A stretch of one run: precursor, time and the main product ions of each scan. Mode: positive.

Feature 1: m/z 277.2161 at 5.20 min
67.0549:15 69.0704:10 79.0547:17 81.0703:28 93.0702:35 95.0858:15 107.0858:26 111.0442:12 121.1013:38 135.1166:36 137.0596:100 147.1167:7 149.1321:12 277.2162:11

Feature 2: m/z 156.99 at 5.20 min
74.9380:32 78.9975:10 92.9484:10 97.0079:18 106.9922:55 115.9642:100 125.0025:59 133.9746:16

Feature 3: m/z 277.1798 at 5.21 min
67.0548:12 69.0704:8 79.0547:14 81.0703:22 93.0702:19 95.0857:16 107.0857:18 109.0650:7 109.1012:6 111.0440:9 121.1012:30 133.1009:7 135.1169:23 137.0596:100

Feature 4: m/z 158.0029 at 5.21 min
55.9351:9 74.9380:13 76.9335:6 78.9975:17 97.0079:31 102.0916:4 106.9921:93 115.9642:34 117.9596:22 125.0025:100 128.9507:13 133.9746:6 135.9452:6 146.9613:4

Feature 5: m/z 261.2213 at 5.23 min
67.0549:50 79.0547:54 81.0704:73 93.0703:100 95.0859:62 107.0858:90 109.1014:34 121.1013:100 135.1168:80 149.1325:70 161.1324:32 163.1481:52 243.2106:55 261.2210:69

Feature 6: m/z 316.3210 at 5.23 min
57.0706:15 70.0657:11 71.0861:11 85.1016:7 88.0761:41 106.0866:69 175.0394:2 176.0428:4 255.2322:5 298.3102:4 316.3210:100

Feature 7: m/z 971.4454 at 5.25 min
357.1149:14 373.1098:17 415.1214:7 431.1157:64 433.1313:96 434.1339:9 577.1737:19 579.1900:13 637.3188:100 638.3229:18 765.2405:15 767.2582:14 783.3763:19 971.4440:25

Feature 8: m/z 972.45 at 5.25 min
357.1147:17 373.1101:18 431.1157:66 432.1191:16 433.1312:100 434.1354:22 577.1735:17 579.1893:14 637.3190:83 638.3224:45 765.2417:12 767.2589:13 783.3744:15 972.4465:21

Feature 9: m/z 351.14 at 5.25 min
55.0550:10 57.0706:7 85.0653:5 159.0438:6 175.0390:100 176.0427:7 177.0546:41 187.0389:12 189.0546:37 201.0541:5 203.0343:9 215.0706:8 231.1015:43 259.0963:9

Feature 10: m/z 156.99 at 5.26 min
74.9381:30 78.9975:10 92.9485:10 97.0080:16 106.9922:55 115.9643:100 125.0026:55 133.9746:16

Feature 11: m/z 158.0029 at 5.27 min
55.9351:9 74.9381:14 76.9335:7 78.9975:18 92.9485:5 97.0080:30 102.0917:5 106.9922:95 115.9643:41 117.9597:25 125.0026:100 128.9508:12 133.9747:7 135.9454:5

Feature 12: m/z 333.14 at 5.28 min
131.0001:35 140.9843:27 143.0003:25 155.0000:24 169.0157:32 170.9948:24 174.9900:80 177.0205:26 181.0161:23 185.0106:55 189.0055:93 191.0360:25 199.0266:28 315.1628:100

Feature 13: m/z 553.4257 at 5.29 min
67.0549:64 69.0705:40 81.0705:81 93.0703:47 95.0860:100 105.0703:41 107.0858:46 109.1015:52 119.0858:49 131.0854:43 145.1012:67 157.1014:54 159.1169:53 171.1166:50

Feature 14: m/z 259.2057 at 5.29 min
105.0703:51 117.0703:38 119.0858:48 131.0858:47 133.1013:69 143.0855:26 145.1013:54 147.1168:46 159.1169:100 171.1167:36 173.1325:79 185.1326:47 199.1483:32 259.2056:42

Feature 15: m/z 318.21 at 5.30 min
57.9165:62 60.0449:81 81.0702:65 95.0862:65 98.9844:100 119.0861:63 128.8974:52 135.1172:76 163.1125:55 168.8355:52 238.2943:64 301.1739:59 301.2145:59 318.2084:68

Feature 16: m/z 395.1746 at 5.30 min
96.0811:2 98.0968:100 182.1540:17 299.1858:6 311.1172:51 312.1200:3 317.1958:6

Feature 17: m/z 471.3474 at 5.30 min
109.1014:9 119.0857:15 121.1015:19 133.1010:15 145.1013:8 161.0961:30 175.1480:18 185.1324:21 189.1637:14 203.1430:53 213.1276:28 231.1379:100 232.1407:10 233.1534:22

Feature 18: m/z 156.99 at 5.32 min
74.9381:30 78.9976:8 92.9485:10 97.0080:16 106.9923:49 115.9643:100 125.0027:52 133.9747:16

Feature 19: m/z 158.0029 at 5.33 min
55.9351:9 74.9381:14 76.9335:8 78.9975:17 97.0080:31 102.0917:5 106.9922:93 115.9643:38 117.9597:25 125.0026:100 128.9508:12 133.9747:7 135.9454:6 135.9700:4

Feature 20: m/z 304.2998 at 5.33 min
58.0658:34 91.0546:100 92.0577:2 212.2373:62 213.2404:5 220.9065:3 304.2998:70

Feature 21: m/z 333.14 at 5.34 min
131.0002:33 140.9842:27 143.0003:29 154.9997:31 169.0157:30 170.9946:26 174.9900:84 177.0209:28 181.0154:22 185.0103:57 189.0057:100 199.0266:30 203.0209:34 315.1629:90

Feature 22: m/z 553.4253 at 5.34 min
67.0548:64 69.0705:46 81.0704:91 95.0860:100 107.0859:48 109.1016:53 119.0857:47 131.0855:52 133.1013:59 145.1015:54 157.1011:43 159.1169:48 171.1173:55 185.1324:59

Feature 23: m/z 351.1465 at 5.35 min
131.0004:25 140.9851:20 155.0002:20 169.0155:24 170.9955:24 174.9901:73 177.0204:29 181.0152:22 185.0105:48 189.0056:100 191.0365:26 199.0265:26 203.0212:38 211.0263:24

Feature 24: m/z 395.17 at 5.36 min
96.0811:3 98.0968:100 99.1000:3 182.1539:17 299.1846:5 311.1171:57 312.1199:5 317.1972:7

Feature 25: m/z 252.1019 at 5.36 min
57.0705:2 67.0548:3 81.0703:3 95.0859:2 105.0337:16 109.1014:2 121.0649:3 194.0732:1 209.0969:5 219.0679:5 225.0909:2 234.0912:10 237.0782:11 252.1018:100

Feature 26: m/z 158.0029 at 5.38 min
55.9351:10 74.9381:15 76.9335:8 78.9975:18 92.9485:5 97.0079:31 102.0917:6 106.9922:100 115.9643:41 117.9597:25 125.0026:100 128.9508:11 133.9746:6 135.9454:6

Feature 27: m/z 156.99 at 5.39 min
74.9381:30 78.9975:9 92.9485:10 97.0080:16 106.9922:54 115.9643:100 125.0026:57 133.9747:17

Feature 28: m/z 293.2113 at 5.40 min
55.0548:4 57.0704:3 67.0547:8 79.0546:3 81.0704:11 91.0546:6 93.0701:9 95.0858:7 107.0857:7 119.0859:5 121.1014:3 133.1014:3 151.1115:3 293.2106:100

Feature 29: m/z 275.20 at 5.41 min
67.0548:32 81.0704:44 91.0546:43 93.0703:36 95.0858:35 105.0702:89 107.0857:30 119.0856:83 121.1016:27 131.0854:28 133.1011:100 145.1011:33 147.1168:74 275.2010:79

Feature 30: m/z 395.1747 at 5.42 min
85.0651:3 98.0966:100 99.0999:4 182.1535:14 311.1166:54 312.1188:5

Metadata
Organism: Euphorbiaceae
MS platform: Q-Exactive Plus
Preparation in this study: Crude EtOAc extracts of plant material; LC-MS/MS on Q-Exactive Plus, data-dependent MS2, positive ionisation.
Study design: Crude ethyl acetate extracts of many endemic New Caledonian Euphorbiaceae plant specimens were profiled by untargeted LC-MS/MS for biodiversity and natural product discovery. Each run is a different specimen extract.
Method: Q-Exactive Plus, ddMS2, positive mode
Extract: ethyl acetate
Material: plant crude extract
Setting: New Caledonia
Project: New Caledonian Euphorbiaceae part2
